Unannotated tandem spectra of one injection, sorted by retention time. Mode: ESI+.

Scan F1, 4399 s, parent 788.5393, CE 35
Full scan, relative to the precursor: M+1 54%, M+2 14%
m_z: [739.5822, 728.2834, 652.3351, 603.6180]
ab: [0.028, 0.031, 0.010, 1.000]

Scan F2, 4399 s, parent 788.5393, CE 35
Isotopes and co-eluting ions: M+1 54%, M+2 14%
m_z: [771.6896, 679.0123, 653.5140, 604.6038, 603.5682, 525.9572, 411.4311]
ab: [0.017, 0.010, 0.013, 1.000, 0.341, 0.013, 0.014]

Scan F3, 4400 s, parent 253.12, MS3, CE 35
m_z: [238.1754, 182.1331, 151.0449, 129.1257]
ab: [0.080, 0.059, 1.000, 0.088]

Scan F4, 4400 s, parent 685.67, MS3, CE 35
m_z: [626.4909, 502.3555, 416.9283, 264.4836]
ab: [1.000, 0.340, 0.045, 0.231]

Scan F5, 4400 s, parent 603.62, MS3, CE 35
m_z: [547.6146, 532.7470, 529.5588, 341.4713, 335.1225, 321.2633, 319.5089, 267.3531, 265.3644, 263.3007, 249.3282, 247.1253, 245.3348, 217.2459, 209.3488, 175.3711]
ab: [0.053, 0.050, 0.175, 0.105, 0.042, 0.067, 0.667, 0.259, 1.000, 0.135, 0.085, 0.081, 0.343, 0.041, 0.075, 0.076]

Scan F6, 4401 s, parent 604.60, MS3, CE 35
m_z: [558.8053, 530.4676, 512.5460, 414.3280, 339.3904, 338.3620, 320.2737, 319.4961, 284.3916, 283.5598, 268.4318, 267.1002, 266.2817, 265.2855, 263.1533, 246.9431, 244.2454, 199.2242]
ab: [0.460, 0.732, 0.887, 0.445, 0.353, 1.000, 0.436, 0.300, 0.400, 0.451, 0.140, 0.172, 0.727, 0.354, 0.493, 0.795, 0.419, 0.412]

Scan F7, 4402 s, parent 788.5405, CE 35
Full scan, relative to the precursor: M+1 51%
m_z: [690.4632, 603.6158]
ab: [0.020, 1.000]

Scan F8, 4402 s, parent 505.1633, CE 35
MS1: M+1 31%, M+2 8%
m_z: [497.4131, 496.6598, 488.2414, 487.2000, 476.2182, 470.2568, 447.3770, 443.1169, 417.2468, 416.2576, 386.2769, 351.1771, 335.3953, 331.2859, 254.1075, 253.1084, 230.0547, 159.1318]
ab: [0.137, 0.202, 0.191, 0.070, 0.032, 0.172, 0.042, 0.050, 0.050, 0.128, 0.071, 0.038, 0.087, 0.067, 1.000, 0.776, 0.051, 0.037]

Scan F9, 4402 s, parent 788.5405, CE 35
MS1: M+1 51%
m_z: [771.2101, 770.2729, 753.4079, 690.5813, 604.6273, 603.8642, 588.6776, 511.3876, 444.1479, 367.7057]
ab: [0.015, 0.016, 0.015, 0.021, 1.000, 0.211, 0.026, 0.017, 0.013, 0.029]

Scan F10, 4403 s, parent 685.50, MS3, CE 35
m_z: [667.2679, 627.0146, 626.3911, 605.5164, 584.4570, 502.5323, 386.3677, 264.5856]
ab: [0.018, 0.021, 1.000, 0.018, 0.044, 0.151, 0.108, 0.062]

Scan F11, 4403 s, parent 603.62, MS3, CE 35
m_z: [547.2558, 529.6902, 511.4210, 341.4440, 319.2824, 283.3831, 273.2948, 267.3149, 265.2198, 263.2942, 255.5187, 249.3609, 247.3979, 245.1371, 240.9495, 237.5165, 189.3597, 174.7957]
ab: [0.125, 0.759, 0.599, 0.259, 0.169, 0.154, 0.135, 0.227, 1.000, 0.882, 0.148, 0.244, 0.106, 0.148, 0.110, 0.325, 0.095, 0.161]

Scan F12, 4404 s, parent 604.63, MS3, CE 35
m_z: [548.7982, 530.5587, 512.4555, 492.4736, 445.6459, 320.2759, 319.3994, 292.2592, 268.3000, 267.3242, 266.4866, 265.2708, 264.5242, 263.7787, 221.2813, 212.9277, 209.1392, 179.1844]
ab: [0.134, 0.801, 0.450, 0.216, 0.119, 0.290, 0.217, 0.241, 0.110, 0.339, 0.339, 1.000, 0.209, 0.228, 0.194, 0.086, 0.380, 0.260]

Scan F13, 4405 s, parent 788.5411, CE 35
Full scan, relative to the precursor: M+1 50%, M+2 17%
m_z: [771.5451, 730.4678, 722.4992, 604.6379, 603.6835, 337.3527]
ab: [0.037, 0.010, 0.013, 1.000, 0.370, 0.011]

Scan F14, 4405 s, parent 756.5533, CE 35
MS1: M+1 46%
m_z: [739.1896, 737.9147, 725.5692, 711.3499, 702.4894, 698.6644, 697.3819, 696.1194, 668.2658, 658.4540, 615.1313, 558.8053, 504.2495, 495.2638, 457.3953, 420.2162, 312.0851, 284.0963]
ab: [0.294, 0.514, 0.305, 0.122, 0.176, 0.419, 0.570, 1.000, 0.224, 0.316, 0.460, 0.410, 0.385, 0.194, 0.134, 0.193, 0.228, 0.184]

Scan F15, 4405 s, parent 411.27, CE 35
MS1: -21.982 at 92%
m_z: [402.4413, 393.3523, 375.2730, 361.7572, 342.2422, 339.3873, 337.3143, 321.2248, 310.0860, 299.8647, 299.1517, 295.3467, 291.1345, 285.0714, 239.2277, 209.1088, 189.0551, 177.0083]
ab: [0.021, 0.373, 0.019, 0.012, 0.076, 0.021, 0.174, 0.014, 0.036, 0.024, 1.000, 0.015, 0.023, 0.014, 0.024, 0.013, 0.025, 0.024]

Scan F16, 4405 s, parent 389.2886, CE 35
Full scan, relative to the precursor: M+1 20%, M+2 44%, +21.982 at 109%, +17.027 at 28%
m_z: [371.3486, 358.2707, 355.1749, 353.3255, 352.3363, 351.3355, 346.3891, 343.4079, 340.1604, 335.2500, 304.3799, 279.7879, 279.0854, 249.0397, 241.2294, 228.9597, 209.9940, 187.0096]
ab: [1.000, 0.031, 0.035, 0.055, 0.022, 0.048, 0.012, 0.032, 0.018, 0.043, 0.012, 0.015, 0.026, 0.048, 0.017, 0.018, 0.016, 0.023]

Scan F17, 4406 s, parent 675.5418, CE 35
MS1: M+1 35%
m_z: [658.5795, 657.3948, 643.3652, 640.2883, 639.5266, 628.9515, 615.3036, 601.1669, 593.9335, 589.0908, 588.3080, 476.2206, 465.4413, 447.1213, 401.2780, 293.1756, 275.1087, 269.1844]
ab: [0.095, 1.000, 0.103, 0.039, 0.105, 0.046, 0.068, 0.052, 0.066, 0.091, 0.045, 0.179, 0.056, 0.065, 0.051, 0.081, 0.076, 0.104]

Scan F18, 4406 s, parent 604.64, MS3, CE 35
m_z: [494.6237, 407.6000, 337.5211, 319.4163, 267.1896, 266.1644, 265.4509, 264.0555, 263.1010, 249.1837, 247.1986, 189.8361]
ab: [0.310, 0.086, 0.089, 0.131, 0.691, 0.905, 1.000, 0.332, 0.113, 0.449, 0.610, 0.242]

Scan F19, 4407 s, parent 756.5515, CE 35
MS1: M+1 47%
m_z: [747.5233, 738.4832, 729.2392, 720.4432, 719.7967, 703.4022, 696.4454, 627.2966, 625.9916, 587.6487, 530.6800, 502.3062, 500.6588, 478.8082, 476.4162, 460.8397, 381.7672, 352.8763]
ab: [0.202, 0.829, 0.305, 0.294, 0.558, 0.588, 0.353, 0.237, 1.000, 0.246, 0.493, 0.593, 0.625, 0.270, 0.276, 0.458, 0.199, 0.305]

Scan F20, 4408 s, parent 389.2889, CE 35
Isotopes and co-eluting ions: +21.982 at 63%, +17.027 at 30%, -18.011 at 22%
m_z: [372.0401, 371.1712, 369.2120, 353.2920, 351.3004, 348.0112, 345.9662, 334.8373, 312.3063, 308.9553, 303.1868, 299.9279, 272.1110, 255.0995, 230.9723, 223.1130]
ab: [0.022, 1.000, 0.022, 0.055, 0.047, 0.013, 0.018, 0.013, 0.014, 0.013, 0.018, 0.016, 0.010, 0.027, 0.014, 0.021]

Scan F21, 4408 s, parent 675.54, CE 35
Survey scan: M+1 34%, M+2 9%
m_z: [658.1721, 657.5311, 651.7557, 637.0410, 631.4918, 604.5953, 597.1842, 549.6041, 548.0776, 522.0302, 513.4160, 507.6786, 466.1122, 443.1762, 423.2298, 420.2742, 415.3153, 378.9008]
ab: [0.174, 1.000, 0.260, 0.068, 0.053, 0.150, 0.063, 0.181, 0.059, 0.081, 0.083, 0.063, 0.060, 0.125, 0.140, 0.130, 0.074, 0.083]

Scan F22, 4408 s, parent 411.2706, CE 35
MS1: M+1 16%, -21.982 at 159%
m_z: [394.3519, 393.2465, 390.2350, 383.3351, 379.2393, 370.7426, 365.0781, 334.3660, 325.3599, 317.1302, 300.2685, 299.2805, 291.2686, 281.0030, 221.1209, 213.2397, 181.9816, 166.1753]
ab: [0.028, 0.253, 0.035, 0.043, 0.029, 0.046, 0.044, 0.040, 0.027, 0.053, 0.048, 1.000, 0.043, 0.035, 0.031, 0.027, 0.041, 0.031]

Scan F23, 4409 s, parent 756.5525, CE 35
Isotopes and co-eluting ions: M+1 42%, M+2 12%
m_z: [738.6578, 737.9434, 721.4992, 720.4732, 711.0685, 666.0726, 606.4178, 586.7017, 577.9587, 565.2695, 502.9685, 494.2956, 418.3085, 393.6859, 365.1559, 352.9654, 349.2788, 286.9429]
ab: [0.434, 0.986, 0.204, 0.328, 1.000, 0.366, 0.440, 0.241, 0.367, 0.361, 0.376, 0.219, 0.402, 0.502, 0.217, 0.219, 0.203, 0.356]

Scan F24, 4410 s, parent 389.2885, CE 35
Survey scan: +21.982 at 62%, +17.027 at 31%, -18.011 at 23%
m_z: [371.4301, 370.6569, 366.8449, 358.3421, 353.2496, 348.2665, 336.6864, 306.2541, 296.7416, 292.2754, 287.0161, 259.2439, 246.0388, 205.2323, 145.0844]
ab: [1.000, 0.127, 0.018, 0.024, 0.116, 0.020, 0.026, 0.013, 0.015, 0.012, 0.016, 0.015, 0.020, 0.012, 0.016]

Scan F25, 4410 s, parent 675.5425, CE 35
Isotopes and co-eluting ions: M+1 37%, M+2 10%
m_z: [657.5444, 654.2736, 645.3481, 639.8499, 631.1413, 615.4531, 598.4588, 591.5993, 584.8050, 583.5567, 575.8074, 543.7082, 425.4039, 397.3002, 365.0819, 339.7570, 227.0574]
ab: [1.000, 0.267, 0.084, 0.196, 0.115, 0.049, 0.070, 0.348, 0.350, 0.077, 0.159, 0.155, 0.128, 0.034, 0.063, 0.045, 0.034]

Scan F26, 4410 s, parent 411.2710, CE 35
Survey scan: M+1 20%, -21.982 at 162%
m_z: [394.0764, 393.2825, 392.4732, 370.2167, 362.3932, 353.1692, 337.4036, 326.2538, 319.3168, 311.1391, 300.0734, 299.1967, 283.1480, 261.0037, 253.0916, 239.1840, 193.1059, 186.1353]
ab: [0.021, 0.318, 0.049, 0.019, 0.040, 0.030, 0.032, 0.018, 0.029, 0.034, 0.015, 1.000, 0.016, 0.021, 0.050, 0.015, 0.016, 0.025]

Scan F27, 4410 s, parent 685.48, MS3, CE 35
m_z: [626.4609, 516.8797, 503.1109, 502.4178, 450.6158, 278.0918]
ab: [1.000, 0.062, 0.194, 0.321, 0.040, 0.033]

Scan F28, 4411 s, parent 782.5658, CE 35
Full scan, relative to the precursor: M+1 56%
m_z: [764.8314, 728.2675, 721.7274, 714.4058, 687.2896, 686.5030, 668.3781, 663.4365, 597.5058, 590.4564, 502.2836]
ab: [0.401, 0.156, 0.247, 1.000, 0.109, 0.634, 0.346, 0.106, 0.497, 0.346, 0.375]

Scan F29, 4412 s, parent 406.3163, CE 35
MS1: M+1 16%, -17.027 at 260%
m_z: [389.1843, 388.4399, 385.4146, 379.3577, 374.7590, 371.1231, 365.3649, 360.9723, 358.8343, 357.2609, 339.2288, 334.3090, 331.3151, 291.3431, 272.7354, 270.8067, 211.2333, 161.0205]
ab: [1.000, 0.298, 0.105, 0.122, 0.055, 0.105, 0.081, 0.066, 0.058, 0.349, 0.216, 0.066, 0.050, 0.057, 0.077, 0.107, 0.143, 0.047]

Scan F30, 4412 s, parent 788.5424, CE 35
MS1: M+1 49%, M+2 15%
m_z: [772.7365, 772.0327, 770.3657, 754.3055, 746.9295, 741.3541, 702.1202, 691.6697, 606.1800, 605.5551, 604.6035, 603.5995, 572.7044, 526.2912, 507.9164, 418.4461, 401.9591, 273.2504]
ab: [0.058, 0.019, 0.018, 0.072, 0.088, 0.039, 0.028, 0.024, 0.014, 1.000, 0.467, 0.167, 0.019, 0.038, 0.015, 0.029, 0.022, 0.014]

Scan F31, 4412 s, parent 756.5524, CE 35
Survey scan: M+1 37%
m_z: [569.4890, 495.4417, 494.4761, 392.2838, 235.0464]
ab: [0.543, 0.359, 0.476, 0.691, 1.000]

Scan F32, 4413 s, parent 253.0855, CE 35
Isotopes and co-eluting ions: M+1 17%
m_z: [238.9461, 238.1064, 235.2043, 226.0535, 225.0906, 211.1983, 185.2318, 181.9866, 179.2105, 169.0238, 167.0330, 161.0783, 154.9686, 151.9330, 151.0548, 147.0392, 128.9550, 104.8603]
ab: [0.065, 0.254, 0.030, 0.039, 0.105, 0.041, 0.029, 0.042, 0.047, 0.044, 0.041, 0.023, 0.036, 0.053, 1.000, 0.019, 0.119, 0.026]

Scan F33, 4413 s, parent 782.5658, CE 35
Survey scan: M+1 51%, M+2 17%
m_z: [764.7888, 670.0731, 577.8135, 517.3347, 493.3688, 356.1240, 333.8382, 232.8052]
ab: [1.000, 0.583, 0.263, 0.266, 0.142, 0.176, 0.191, 0.347]

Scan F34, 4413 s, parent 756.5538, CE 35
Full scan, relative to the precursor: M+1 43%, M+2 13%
m_z: [739.5591, 726.9109, 704.4780, 627.6301, 616.4739, 612.7925, 592.6929, 565.1909, 564.4261, 495.5564, 481.7097, 478.3649, 443.3206, 431.3430, 388.9617, 369.2839]
ab: [0.202, 0.439, 0.167, 0.653, 0.580, 0.410, 0.203, 0.765, 0.797, 0.185, 0.375, 0.436, 0.774, 0.821, 0.150, 1.000]

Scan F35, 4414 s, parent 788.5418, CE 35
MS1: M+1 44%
m_z: [772.0148, 731.8027, 717.5951, 703.6711, 692.5323, 691.7512, 687.6100, 672.0566, 648.8723, 605.5856, 604.5941, 603.4242, 567.1805, 510.2624, 505.3799, 479.2184, 351.2112, 291.2233]
ab: [0.231, 0.027, 0.052, 0.053, 0.028, 0.107, 0.034, 0.035, 0.048, 1.000, 0.429, 0.151, 0.029, 0.037, 0.044, 0.039, 0.058, 0.027]

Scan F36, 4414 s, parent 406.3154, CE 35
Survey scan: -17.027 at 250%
m_z: [397.1586, 389.1753, 388.1877, 385.2943, 383.9754, 375.0699, 371.0338, 360.9066, 357.1197, 343.1381, 339.2725, 333.2285, 311.3063, 300.8807, 297.0978, 293.1172, 204.8495, 145.1622]
ab: [0.154, 0.863, 0.314, 0.163, 0.148, 0.225, 0.382, 0.224, 1.000, 0.342, 0.243, 0.190, 0.115, 0.101, 0.092, 0.109, 0.113, 0.151]

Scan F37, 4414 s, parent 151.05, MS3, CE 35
m_z: [133.0953, 94.9981]
ab: [1.000, 0.594]

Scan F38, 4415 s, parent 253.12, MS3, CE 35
m_z: [151.9104, 150.6147, 129.6552, 129.0198]
ab: [0.490, 1.000, 0.613, 0.453]

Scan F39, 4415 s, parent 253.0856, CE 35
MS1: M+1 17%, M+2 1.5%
m_z: [239.1303, 238.0989, 235.2024, 225.1302, 207.1826, 197.0501, 185.1865, 183.0925, 168.9207, 167.0385, 165.0979, 153.9113, 151.8917, 151.0005, 129.0323, 117.8882]
ab: [0.013, 0.223, 0.034, 0.126, 0.012, 0.101, 0.020, 0.022, 0.037, 0.026, 0.010, 0.012, 0.026, 1.000, 0.062, 0.014]

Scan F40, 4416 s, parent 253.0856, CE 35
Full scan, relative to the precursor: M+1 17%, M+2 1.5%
m_z: [253.0856, 239.1206, 238.0538, 226.1535, 225.1316, 212.2095, 197.1227, 152.0957, 151.0130, 128.9213]
ab: [1.000, 0.011, 0.031, 0.014, 0.019, 0.005, 0.011, 0.031, 0.152, 0.014]

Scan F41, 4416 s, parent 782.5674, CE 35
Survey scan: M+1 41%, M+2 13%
m_z: [738.5743, 682.1258, 676.7980, 552.5907, 523.4386, 522.3539, 518.5425, 502.4868, 500.4039, 470.6644, 368.2907]
ab: [0.344, 1.000, 0.549, 0.244, 0.243, 0.344, 0.193, 0.343, 0.713, 0.250, 0.425]

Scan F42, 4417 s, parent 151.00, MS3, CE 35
m_z: [133.0600, 122.9128, 107.1282, 58.3137]
ab: [0.298, 0.261, 1.000, 0.948]

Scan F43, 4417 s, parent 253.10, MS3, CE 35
m_z: [154.1346]
ab: [1.000]

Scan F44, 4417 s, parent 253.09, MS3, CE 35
m_z: [238.1348, 225.1757, 217.2422, 211.3785, 196.7153, 185.1728, 183.1595, 182.3723, 179.1622, 177.6619, 171.9969, 169.0710, 157.1028, 152.0901, 150.9053, 128.9483, 109.0017]
ab: [0.386, 0.020, 0.025, 0.023, 0.025, 0.043, 0.029, 0.021, 0.021, 0.028, 0.012, 0.092, 0.012, 0.077, 1.000, 0.054, 0.029]

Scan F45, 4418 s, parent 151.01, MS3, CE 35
m_z: [123.0430, 82.8115]
ab: [1.000, 0.755]

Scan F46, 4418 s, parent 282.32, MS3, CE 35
m_z: [265.3361, 264.2396, 254.8702, 254.2350, 253.0155, 240.2003, 238.2083, 235.1205, 150.0367, 144.0660, 134.9829, 122.7617, 113.0664, 111.9608, 109.0263, 96.9136, 94.8731, 85.8667]
ab: [0.089, 1.000, 0.018, 0.954, 0.085, 0.038, 0.104, 0.055, 0.020, 0.022, 0.103, 0.052, 0.020, 0.027, 0.033, 0.064, 0.048, 0.036]

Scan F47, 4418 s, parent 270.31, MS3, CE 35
m_z: [252.3195, 170.2553, 122.8331, 108.9681, 96.9894, 95.1276, 92.9718, 81.0193, 79.0690]
ab: [1.000, 0.029, 0.030, 0.017, 0.053, 0.062, 0.015, 0.059, 0.034]

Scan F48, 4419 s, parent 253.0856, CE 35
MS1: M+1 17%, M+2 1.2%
m_z: [239.0546, 237.9849, 225.2117, 197.1631, 152.0513, 151.0162, 129.0138]
ab: [0.067, 0.220, 0.078, 0.081, 0.138, 1.000, 0.079]

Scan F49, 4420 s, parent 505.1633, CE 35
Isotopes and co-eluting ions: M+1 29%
m_z: [487.4690, 486.5249, 477.3067, 457.9617, 451.2792, 447.3816, 444.8014, 403.8565, 399.7010, 345.0042, 320.1306, 316.9414, 296.3502, 253.0784, 250.8655, 235.1910, 195.0901, 184.1819]
ab: [0.649, 0.974, 0.069, 0.071, 0.152, 0.133, 0.080, 0.103, 0.123, 0.102, 0.142, 0.076, 0.090, 1.000, 0.077, 0.067, 0.080, 0.252]

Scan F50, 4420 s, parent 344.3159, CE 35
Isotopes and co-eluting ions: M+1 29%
m_z: [327.0995, 326.3333, 315.7910, 309.1613, 308.1072, 300.3645, 295.2500, 281.0305, 277.0025, 265.2251, 225.0418, 183.9780, 137.0952]
ab: [0.024, 1.000, 0.013, 0.037, 0.039, 0.304, 0.071, 0.013, 0.026, 0.030, 0.014, 0.016, 0.016]

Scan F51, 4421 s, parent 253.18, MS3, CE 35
m_z: [253.2700]
ab: [1.000]

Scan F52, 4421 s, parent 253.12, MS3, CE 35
m_z: [238.0904, 225.2043, 197.1159, 193.6450, 185.3306, 178.0280, 166.8801, 151.0342, 130.1386, 129.0631, 107.0281]
ab: [0.368, 0.057, 0.104, 0.036, 0.073, 0.042, 0.082, 1.000, 0.029, 0.060, 0.063]

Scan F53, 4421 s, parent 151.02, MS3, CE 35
m_z: [106.8431]
ab: [1.000]

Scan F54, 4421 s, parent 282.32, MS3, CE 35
m_z: [265.3908, 264.3045, 254.2632, 253.1158, 250.4055, 240.0527, 238.0248, 212.1796, 205.1727, 198.3684, 179.3232, 170.0532, 155.7995, 148.9798, 137.1028, 121.2296, 98.9063, 82.1223]
ab: [0.116, 1.000, 0.778, 0.071, 0.041, 0.082, 0.027, 0.035, 0.021, 0.022, 0.028, 0.056, 0.022, 0.036, 0.047, 0.024, 0.030, 0.021]

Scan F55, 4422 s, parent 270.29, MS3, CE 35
m_z: [252.3849, 108.9761, 97.0722, 94.8977, 92.9258, 83.1163]
ab: [1.000, 0.115, 0.015, 0.019, 0.024, 0.019]

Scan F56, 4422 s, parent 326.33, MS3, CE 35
m_z: [308.2844, 298.0995, 296.3462, 282.0893, 278.3441, 270.1907, 264.8907, 247.4347, 226.3095, 218.1523, 200.1508, 144.9574, 143.0322, 125.5249, 122.8517, 102.0000, 96.9719, 95.0017]
ab: [1.000, 0.016, 0.064, 0.039, 0.101, 0.034, 0.012, 0.011, 0.016, 0.011, 0.011, 0.021, 0.013, 0.018, 0.018, 0.031, 0.011, 0.012]

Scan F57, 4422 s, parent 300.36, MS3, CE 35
m_z: [282.3402, 270.4786, 264.6389, 256.2897, 254.3525, 224.0782, 137.3105, 135.0000]
ab: [1.000, 0.271, 0.016, 0.012, 0.026, 0.025, 0.017, 0.032]

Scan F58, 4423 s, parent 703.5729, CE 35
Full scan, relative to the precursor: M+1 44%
m_z: [685.6019, 684.9515, 626.3795, 580.4506, 568.4302, 562.6010, 561.6409, 539.5284]
ab: [1.000, 0.020, 0.033, 0.048, 0.049, 0.014, 0.013, 0.013]

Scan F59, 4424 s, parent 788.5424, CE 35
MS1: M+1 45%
m_z: [769.5832, 603.6019]
ab: [0.013, 1.000]

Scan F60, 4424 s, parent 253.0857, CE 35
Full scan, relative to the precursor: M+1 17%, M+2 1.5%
m_z: [251.1957, 239.0915, 238.1445, 236.1889, 226.1189, 225.0758, 197.2155, 185.1393, 179.0405, 169.1278, 152.0850, 150.9970, 129.0159]
ab: [0.045, 0.083, 0.153, 0.053, 0.063, 0.188, 0.066, 0.062, 0.038, 0.035, 0.170, 1.000, 0.175]

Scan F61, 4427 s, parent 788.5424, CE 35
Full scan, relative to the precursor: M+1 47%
m_z: [690.6939, 603.5970]
ab: [0.013, 1.000]

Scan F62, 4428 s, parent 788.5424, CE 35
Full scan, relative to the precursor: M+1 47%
m_z: [771.1907, 691.6901, 690.4763, 605.2856, 604.4911, 603.4672, 509.5919, 507.9548, 478.1553, 341.8728]
ab: [0.017, 0.013, 0.020, 0.014, 1.000, 0.188, 0.026, 0.017, 0.014, 0.011]

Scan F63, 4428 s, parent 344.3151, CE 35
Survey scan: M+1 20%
m_z: [327.1050, 326.2881, 314.3630, 313.1564, 300.3290, 295.1685, 282.3344, 271.1241, 224.8326, 184.0360]
ab: [0.059, 1.000, 0.025, 0.024, 0.396, 0.119, 0.111, 0.014, 0.018, 0.037]

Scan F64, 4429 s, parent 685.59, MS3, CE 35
m_z: [667.2762, 626.4190, 502.7973]
ab: [0.190, 1.000, 0.318]

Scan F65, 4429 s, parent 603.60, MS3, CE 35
m_z: [529.7717, 528.9181, 511.4709, 411.6793, 409.6042, 335.0745, 319.2642, 291.3022, 267.2101, 265.2841, 263.2652, 247.2450, 245.3116, 241.1852, 237.2814, 203.0829, 189.0966, 184.9115]
ab: [0.294, 0.100, 0.062, 0.050, 0.170, 0.063, 0.657, 0.161, 0.161, 1.000, 0.182, 0.412, 0.490, 0.055, 0.083, 0.185, 0.054, 0.058]

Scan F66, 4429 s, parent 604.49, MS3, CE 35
m_z: [557.4500, 458.7553, 346.4664, 247.5366, 245.3552, 180.0489]
ab: [0.686, 0.467, 0.299, 0.846, 1.000, 0.329]

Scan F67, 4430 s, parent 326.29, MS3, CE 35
m_z: [308.3526, 296.3297, 282.1514, 278.4112, 277.7805, 270.3505, 266.2576, 265.1126, 263.2474, 248.3208, 247.4448, 244.1465, 171.5954, 140.8570, 130.0137, 115.8893, 105.0771, 101.9855]
ab: [1.000, 0.041, 0.126, 0.071, 0.022, 0.057, 0.014, 0.043, 0.012, 0.037, 0.030, 0.015, 0.015, 0.018, 0.013, 0.018, 0.020, 0.017]

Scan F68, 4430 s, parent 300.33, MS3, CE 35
m_z: [282.3555, 270.4751, 264.4330, 254.5067, 221.1037, 124.9398, 107.1884, 79.0931]
ab: [1.000, 0.068, 0.073, 0.041, 0.035, 0.012, 0.012, 0.022]

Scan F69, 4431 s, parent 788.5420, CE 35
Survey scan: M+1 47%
m_z: [770.0692, 603.5865]
ab: [0.014, 1.000]

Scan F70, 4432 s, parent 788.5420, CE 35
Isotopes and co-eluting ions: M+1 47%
m_z: [672.0361, 627.3970, 621.0145, 604.5678, 603.5770, 505.0311]
ab: [0.015, 0.014, 0.018, 1.000, 0.679, 0.020]

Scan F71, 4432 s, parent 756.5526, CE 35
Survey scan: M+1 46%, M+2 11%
m_z: [739.1804, 738.2790, 721.6061, 720.0125, 710.6559, 699.6545, 697.2294, 628.5811, 573.6484, 564.1599, 553.0397, 547.3203, 520.4314, 478.6705, 476.2764, 390.3135, 290.2513, 289.2536]
ab: [0.552, 0.860, 0.543, 0.378, 0.533, 0.155, 0.492, 1.000, 0.311, 0.184, 0.306, 0.131, 0.229, 0.474, 0.717, 0.218, 0.155, 0.480]

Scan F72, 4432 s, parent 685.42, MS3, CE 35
m_z: [655.6805, 626.2106, 516.6664, 502.4805]
ab: [1.000, 0.498, 0.230, 0.396]

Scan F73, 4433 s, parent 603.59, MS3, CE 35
m_z: [585.4209, 547.5488, 529.6851, 515.6089, 359.1799, 341.6296, 326.2629, 321.3674, 319.2037, 303.5585, 301.3810, 285.4110, 267.0381, 265.1795, 263.2455, 247.4970, 246.8488, 227.1804]
ab: [0.167, 0.190, 0.413, 0.101, 0.058, 0.242, 0.062, 0.153, 0.444, 0.191, 0.624, 0.083, 0.207, 1.000, 0.145, 0.197, 0.149, 0.123]

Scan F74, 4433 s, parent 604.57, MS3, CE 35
m_z: [530.7162, 529.4101, 278.1415, 268.3286, 265.6772, 264.0034, 263.2923, 249.9012, 248.3687, 227.5479, 207.3738, 193.2120]
ab: [0.507, 0.247, 0.313, 0.146, 0.240, 0.159, 1.000, 0.265, 0.730, 0.224, 0.096, 0.376]

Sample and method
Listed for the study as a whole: food metagenome, blank sample
Instrument: LTQ-FT (Thermo Fisher Scientific)
Run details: organism: food metagenome; food: Bread
Title: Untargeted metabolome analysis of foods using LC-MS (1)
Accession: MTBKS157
